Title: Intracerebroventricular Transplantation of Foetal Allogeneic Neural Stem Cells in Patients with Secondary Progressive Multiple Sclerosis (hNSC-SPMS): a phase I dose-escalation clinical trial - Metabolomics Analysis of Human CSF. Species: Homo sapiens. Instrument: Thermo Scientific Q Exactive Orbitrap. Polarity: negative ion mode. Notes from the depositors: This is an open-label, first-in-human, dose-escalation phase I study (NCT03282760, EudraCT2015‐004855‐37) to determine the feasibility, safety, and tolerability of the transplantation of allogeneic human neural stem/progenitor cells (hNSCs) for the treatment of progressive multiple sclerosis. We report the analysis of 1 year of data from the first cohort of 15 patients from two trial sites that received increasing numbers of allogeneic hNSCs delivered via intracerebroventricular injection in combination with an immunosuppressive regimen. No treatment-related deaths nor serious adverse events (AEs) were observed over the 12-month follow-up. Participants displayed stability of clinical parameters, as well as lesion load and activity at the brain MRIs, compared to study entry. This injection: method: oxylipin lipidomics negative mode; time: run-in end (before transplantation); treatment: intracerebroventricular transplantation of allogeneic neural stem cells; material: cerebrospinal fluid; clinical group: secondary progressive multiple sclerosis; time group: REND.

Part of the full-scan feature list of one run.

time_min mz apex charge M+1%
3.46 430.006 4.6e4 - -
3.46 112.039 4.0e4 - -
3.46 133.040 3.8e4 - -
3.46 134.864 3.2e4 - -
3.46 136.893 3.0e4 - -
3.46 136.050 2.7e4 - -
3.46 202.108 2.3e4 - -
3.46 113.071 2.5e5 - -
3.46 215.053 6.0e4 - -
3.46 302.985 4.5e4 - -
3.46 372.066 3.0e4 - -
3.46 173.030 2.8e4 - -
3.47 285.126 1.9e5 1 26
3.47 106.040 8.4e4 - -
3.47 499.090 7.6e4 - -
3.47 215.128 4.8e4 - -
3.47 117.018 3.7e4 - -
3.47 279.908 3.2e4 - -
3.47 105.044 3.2e4 - -
3.47 285.942 2.9e4 - -
3.47 139.050 2.3e4 - -
3.47 101.023 2.2e4 - -
3.47 139.015 1.9e4 - -
3.47 730.179 6.8e4 - -
3.47 192.928 6.6e4 - -
3.47 149.071 5.5e4 - -
3.47 231.931 3.1e4 - -
3.47 365.922 2.7e4 - -
3.47 127.014 2.6e4 - -
3.47 129.018 2.3e4 - -
3.48 346.054 8.5e4 - -
3.48 159.893 6.9e4 - -
3.48 494.110 6.9e4 - -
3.48 193.926 6.5e4 - -
3.48 658.158 4.6e4 - -
3.48 223.119 4.5e4 - -
3.48 191.946 3.4e4 - -
3.48 310.931 2.4e4 - -
3.48 222.318 2.2e4 - -
3.48 211.098 2.1e4 - -
3.48 574.110 1.8e4 - -
3.48 147.920 5.9e4 - -
3.48 134.893 5.5e4 - -
3.48 182.082 3.6e4 - -
3.48 167.082 3.4e4 - -
3.48 130.982 3.2e4 - -
3.48 144.922 2.9e4 - -
3.48 183.113 2.8e4 - -
3.48 286.969 2.8e4 - -
3.48 183.077 2.5e4 - -
3.48 271.191 2.2e4 - -
3.49 497.093 1.3e5 - -
3.49 201.038 6.0e4 - -
3.49 125.071 3.8e4 - -
3.49 148.051 3.3e4 - -
3.49 164.956 3.2e4 - -
3.49 447.082 2.9e4 - -
3.49 147.957 2.5e4 - -
3.49 125.096 1.8e4 - -
3.50 743.140 6.2e4 - -
3.50 199.940 4.7e4 - -
3.50 645.131 4.2e4 - -
3.50 123.901 3.2e4 - -
3.50 363.925 2.8e4 - -
3.50 431.123 2.7e4 - -
3.50 160.998 2.4e4 - -
3.50 180.923 2.2e4 - -
3.50 168.066 2.2e4 - -
3.50 173.045 2.0e4 - -
3.50 104.952 1.9e4 - -
3.50 522.083 1.9e4 - -
3.50 283.192 4.6e4 - -
3.50 158.892 4.5e4 - -
3.50 595.121 3.8e4 - -
3.50 152.977 3.1e4 - -
3.50 647.129 2.5e4 - -
3.50 247.170 2.4e4 - -
3.50 154.050 2.3e4 - -
3.50 732.177 2.1e4 - -
3.50 169.050 2.1e4 - -
3.51 373.045 2.3e5 - -
3.51 187.133 1.2e5 - -
3.51 180.972 7.5e4 - -
3.51 222.936 4.9e4 - -
3.51 159.102 4.5e4 - -
3.51 181.098 3.9e4 - -
3.51 255.122 3.4e4 - -
3.51 511.116 3.1e4 - -
3.51 102.932 2.2e4 - -
3.51 139.907 2.0e4 - -
3.51 270.207 7.2e4 - -
3.51 375.042 4.0e4 - -
3.51 190.928 3.0e4 - -
3.51 152.071 2.2e4 - -
3.52 178.977 6.1e4 - -
3.52 227.128 5.0e4 - -
3.52 501.087 2.2e4 - -
3.52 222.679 2.0e5 - -
3.52 223.373 1.5e5 - -
3.52 239.443 6.9e4 - -
